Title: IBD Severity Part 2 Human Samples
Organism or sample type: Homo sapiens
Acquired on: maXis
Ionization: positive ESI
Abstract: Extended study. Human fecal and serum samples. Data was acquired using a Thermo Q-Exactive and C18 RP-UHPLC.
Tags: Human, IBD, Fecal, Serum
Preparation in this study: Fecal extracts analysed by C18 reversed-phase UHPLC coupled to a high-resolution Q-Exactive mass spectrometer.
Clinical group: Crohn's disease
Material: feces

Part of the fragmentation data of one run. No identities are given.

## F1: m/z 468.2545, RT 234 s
+++ [> 33 %]: 344.1727
++ [8–33 %]: 110.0701	156.0761	285.1583	343.1671	345.1758
+ [≤ 8 %]: 120.0841	212.1308	225.1420	233.0732	271.1442	277.0922	286.1622	301.1538	429.0896	447.0999

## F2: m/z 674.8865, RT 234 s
+++ [> 33 %]: 89.0591	133.0848	177.1112	327.1968
++ [8–33 %]: 117.0903	178.1142	221.1384	283.1716	349.1830	371.2270	376.2135	393.2087	415.2495	419.2304	463.2624	525.2905	666.3683	666.8702	667.3712	671.4085	672.4056	673.2855

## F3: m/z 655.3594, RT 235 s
+++ [> 33 %]: 655.3508
++ [8–33 %]: 652.3417	652.8458
+ [≤ 8 %]: 89.0587	133.0859	175.0957	177.1120	221.1393	243.1205	261.1307	287.1504	305.1604	331.1754	341.1462	349.1843	375.2054	393.2098	437.2378	525.2836	526.2889	653.3459	653.8526

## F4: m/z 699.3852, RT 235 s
+++ [> 33 %]: 699.3763
++ [8–33 %]: 696.3671
+ [≤ 8 %]: 89.0599	133.0860	177.1107	217.1041	243.1209	261.1320	287.1575	305.1583	349.1830	393.2094	481.2601	525.2842	622.0280	644.0118	655.3503	688.3858	688.8871	696.8759	697.3721	697.8779

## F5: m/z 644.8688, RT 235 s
+++ [> 33 %]: 89.0585	133.0852	305.1563	333.0627	349.1806	437.2358	481.2616
++ [8–33 %]: 131.0697	134.0872	177.1109	199.0955	217.1027	243.1227	261.1307	306.1591	334.0636	393.2092	438.2400	525.2880	526.2894	569.3117	644.8661

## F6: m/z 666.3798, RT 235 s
+++ [> 33 %]: 89.0596	133.0854	177.1118	305.1571	437.2379
++ [8–33 %]: 131.0716	134.0887	173.0790	199.0953	217.1023	243.1214	261.1321	349.1799	355.0439	393.2089	394.2153	419.2285	481.2649	482.2669	633.3347	663.3429	666.3753

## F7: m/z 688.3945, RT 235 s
+++ [> 33 %]: 133.0862	177.1110	655.3480	655.8523	663.3350
++ [8–33 %]: 89.0588	155.0685	175.0970	261.1300	287.1471	305.1565	349.1841	393.2072	481.2616	525.2897	656.3624	656.8591	663.8359	664.3389	666.3315	685.3489	685.8488

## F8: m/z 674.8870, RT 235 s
+++ [> 33 %]: 89.0597	133.0856	177.1132	666.3773
++ [8–33 %]: 134.0887	199.0961	221.1348	261.1288	283.1760	287.1481	305.1599	341.1483	349.1876	371.2272	375.2049	393.2102	419.2214	437.2400	481.2584	525.2891	666.8806	667.3726

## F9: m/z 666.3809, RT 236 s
+++ [> 33 %]: 89.0592	133.0854	177.1118	437.2355
++ [8–33 %]: 87.0426	131.0705	155.0714	173.0766	208.1006	217.1044	243.1220	261.1297	287.1481	305.1582	331.1782	349.1817	393.2086	438.2454	481.2636	525.2896	569.3129	633.3513

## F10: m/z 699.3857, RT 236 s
+++ [> 33 %]: 699.3778
++ [8–33 %]: 133.0847	696.3672	696.8698
+ [≤ 8 %]: 89.0605	131.0690	177.1121	219.1246	221.1397	239.1482	243.1180	305.1563	327.1991	349.1849	371.2225	393.2100	481.2620	644.0087	678.3514	688.3865	697.3729	697.8605

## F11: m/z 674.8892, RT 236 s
+++ [> 33 %]: 89.0592	133.0848	666.3721
++ [8–33 %]: 131.0709	155.0672	177.1116	239.1502	243.1213	261.1320	283.1765	287.1439	305.1564	327.1985	331.1712	349.1812	375.1995	393.2084	437.2433	481.2611	525.2860	609.3113	666.8769

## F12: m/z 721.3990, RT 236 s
+++ [> 33 %]: 721.3903
++ [8–33 %]: 718.3804	718.8806	719.3859
+ [≤ 8 %]: 131.0734	133.0850	177.1133	243.1203	261.1344	305.1593	349.1843	375.2087	393.2077	437.2335	481.2658	601.2751	674.3185	700.3657	710.3961	710.8967	719.8086	719.8828

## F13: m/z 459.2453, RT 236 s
+++ [> 33 %]: 89.0589	457.2325
++ [8–33 %]: 73.0276	84.0474	115.0394	124.0748	135.0801	180.1033	259.1298	275.1111	294.1317	301.0918	333.1436	359.1105	381.4427	393.2209	403.0891	415.2011	428.2170	435.2253	441.1079

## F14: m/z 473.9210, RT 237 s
+++ [> 33 %]: 471.9104
++ [8–33 %]: 80.0600	89.0606	113.0606	142.9345	227.1732	261.1398	308.0358	328.0804	346.1456	381.0262	393.2083	403.8541	413.1851	417.1367	437.2339	438.2339	471.2188	472.1737	472.2401

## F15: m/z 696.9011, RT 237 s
+++ [> 33 %]: 89.0596	133.0847	177.1116
++ [8–33 %]: 90.0640	111.0455	155.0685	199.0959	221.1371	283.1766	287.1488	309.1906	327.1956	349.1810	372.2350	393.2131	419.2209	437.2404	459.2810	685.3375	688.3883	688.8938
+ [≤ 8 %]: 239.1477

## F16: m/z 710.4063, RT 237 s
+++ [> 33 %]: 133.0845	677.3660	677.8702	685.3478
++ [8–33 %]: 89.0590	177.1112	221.1410	261.1324	305.1536	349.1810	393.2142	394.2065	437.2387	481.2596	525.2955	678.3619	685.8444	686.3451
+ [≤ 8 %]: 331.1760	569.3246	644.0039	707.8641

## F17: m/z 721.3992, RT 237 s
+++ [> 33 %]: 721.3903
++ [8–33 %]: 133.0864	718.3842	718.8865
+ [≤ 8 %]: 87.0424	89.0586	175.0948	177.1116	217.1048	283.1753	305.1552	349.1855	375.2031	393.2110	419.2306	437.2361	481.2658	525.2838	569.3198	710.3940	719.3831	719.8793

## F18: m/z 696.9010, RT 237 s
+++ [> 33 %]: 89.0590	133.0858	177.1119	688.3849
++ [8–33 %]: 131.0685	134.0877	221.1396	243.1185	261.1389	287.1456	305.1584	327.1998	331.1751	349.1829	375.2005	393.2108	437.2378	463.2524	481.2625	525.2850	688.8888	689.3884

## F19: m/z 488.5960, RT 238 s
+++ [> 33 %]: 486.5845	488.5925
++ [8–33 %]: 86.0939	89.0602	133.0867	180.1016	227.1438	229.1617	349.1732	350.2093	361.1395	375.1473	386.1498	437.2297	462.5556	474.3064	474.3599	481.2629	485.3040	486.9187
+ [≤ 8 %]: 124.0770	261.1376

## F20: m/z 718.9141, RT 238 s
+++ [> 33 %]: 133.0857	177.1114
++ [8–33 %]: 89.0598	135.0741	157.0869	239.1486	243.1195	261.1343	283.1750	287.1472	327.2042	331.1752	371.2287	375.2051	393.2105	419.2280	459.2846	503.3042	525.2878	710.4025	710.9070	711.4007

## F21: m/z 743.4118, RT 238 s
+++ [> 33 %]: 743.4034
++ [8–33 %]: 740.3973	741.3942
+ [≤ 8 %]: 89.0583	133.0866	177.1121	221.1380	265.1600	305.1594	375.1982	393.2122	419.2303	437.2354	481.2647	525.2921	677.3556	696.8339	732.4163	732.9083	740.3336	740.8916	741.8991

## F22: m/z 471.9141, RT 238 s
+++ [> 33 %]: 89.0592	113.0620	133.0832	183.0617	227.1796	303.1734	349.1858	393.2090	437.2365	469.2404	469.3130	470.2403	470.3156
++ [8–33 %]: 99.9867	120.0489	173.0779	199.1800	261.1313	347.1402	421.0804	427.9368	439.6660

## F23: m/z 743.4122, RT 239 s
+++ [> 33 %]: 743.4026
++ [8–33 %]: 740.3961	740.9004
+ [≤ 8 %]: 89.0581	133.0860	177.1118	199.0991	221.1384	243.1202	245.1369	261.1314	303.1735	305.1564	349.1835	376.2061	386.2105	481.2554	569.3114	710.3943	732.4045	741.3984	741.8942

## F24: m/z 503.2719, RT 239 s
+++ [> 33 %]: 501.2628	501.5919
++ [8–33 %]: 70.0659	121.1020	124.0747	133.0876	144.0784	202.0654	251.0794	261.1350	287.0836	305.1515	349.1820	380.1217	393.2103	424.8156	437.2327	438.2448	452.5457	481.2529	493.9159	501.3204

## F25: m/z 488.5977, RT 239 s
+++ [> 33 %]: 486.5879	486.9148
++ [8–33 %]: 89.0600	133.0854	177.1102	235.0504	261.1351	297.1831	303.1693	327.1605	345.1472	349.1877	358.1499	361.1397	362.1224	392.1992	407.7419	423.9209	424.2216	477.2340	481.2596
+ [≤ 8 %]: 438.2273

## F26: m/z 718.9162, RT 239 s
+++ [> 33 %]: 89.0589	133.0860
++ [8–33 %]: 131.0713	175.0964	177.1111	221.1425	239.1504	283.1732	287.1453	305.1571	327.2032	349.1852	371.2296	375.2049	419.2278	437.2303	463.2599	472.1997	481.2639	710.3987	710.8967	711.3966

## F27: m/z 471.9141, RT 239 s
+++ [> 33 %]: 89.0589	227.1736	393.2011	427.0851	469.3074	471.9089
++ [8–33 %]: 123.0461	149.1284	177.1103	180.1083	181.1055	195.1240	202.0913	217.1079	344.1655	347.1378	355.2592	376.2001	437.2303	463.2401	469.2198	470.3132

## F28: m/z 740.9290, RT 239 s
+++ [> 33 %]: 89.0606	133.0852	177.1104	481.2563	732.4172	732.9177
++ [8–33 %]: 113.0583	131.0718	155.0701	221.1372	287.1442	305.1564	371.2228	393.2098	415.2594	437.2253	481.7681	525.2899	643.9964	658.3802	722.3783	729.8752

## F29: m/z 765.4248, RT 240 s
+++ [> 33 %]: 765.4156
++ [8–33 %]: 762.4092
+ [≤ 8 %]: 89.0593	133.0842	177.1140	178.1114	221.1364	303.1677	327.1980	349.1850	393.2156	419.2299	437.2337	492.2733	526.3101	569.3189	644.0176	754.4163	762.3505	762.9153	763.4067	763.9052

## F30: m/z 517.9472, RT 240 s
+++ [> 33 %]: 515.9341	517.9418
++ [8–33 %]: 516.2712
+ [≤ 8 %]: 124.0775	133.0882	303.1291	313.1669	349.1857	373.1198	375.2112	391.1875	393.1670	400.2005	437.2423	438.2392	453.2593	481.2693	492.2351	494.2419	500.2022	515.2383	516.1806
